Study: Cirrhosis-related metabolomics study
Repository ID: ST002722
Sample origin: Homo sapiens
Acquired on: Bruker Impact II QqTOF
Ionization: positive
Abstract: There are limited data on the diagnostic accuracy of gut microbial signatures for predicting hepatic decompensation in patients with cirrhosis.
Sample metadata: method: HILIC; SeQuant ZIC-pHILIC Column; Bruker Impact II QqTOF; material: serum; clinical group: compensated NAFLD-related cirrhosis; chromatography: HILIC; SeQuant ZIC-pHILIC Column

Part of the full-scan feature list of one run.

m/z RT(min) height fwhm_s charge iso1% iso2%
311.265 33.05 9.1e2 54 - - -
325.281 33.05 6.8e2 18 - - -
368.074 33.06 1.0e3 81 - - -
137.076 33.06 7.9e2 53 - - -
723.949 33.06 6.6e2 18 - - -
167.112 33.06 6.2e2 13 - - -
168.080 33.06 4.8e2 8 - - -
432.289 33.06 4.7e2 5 - - -
241.223 33.09 8.2e2 88 - - -
211.174 33.12 5.6e2 18 - - -
382.090 33.12 5.4e2 10 - - -
328.291 33.12 5.4e2 56 - - -
452.285 33.12 5.3e2 12 - - -
664.467 33.13 8.2e2 42 - - -
136.067 33.13 8.1e2 153 - - -
141.096 33.13 5.0e2 9 - - -
416.223 33.15 1.5e3 74 - - -
128.086 33.15 7.9e2 42 - - -
420.338 33.15 7.2e2 9 - - -
185.123 33.15 6.6e2 30 - - -
185.160 33.16 8.8e2 30 - - -
213.155 33.16 7.2e2 68 - - -
140.088 33.16 5.0e2 7 - - -
315.239 33.20 9.6e2 108 - - -
265.222 33.20 6.1e2 26 - - -
133.110 33.20 5.9e2 15 - - -
435.258 33.21 6.3e2 34 - - -
300.297 33.21 5.2e2 7 - - -
153.096 33.22 4.6e2 13 - - -
241.186 33.22 9.0e2 84 - - -
311.263 33.22 8.8e2 11 - - -
696.936 33.22 8.0e2 57 - - -
115.091 33.22 7.7e2 165 - - -
213.191 33.22 6.5e2 7 - - -
144.988 33.22 6.1e2 16 - - -
199.102 33.22 5.8e2 20 - - -
561.322 33.22 4.5e2 18 - - -
159.071 33.27 7.1e2 13 - - -
200.170 33.27 4.4e2 20 - - -
227.173 33.27 7.7e2 9 - - -
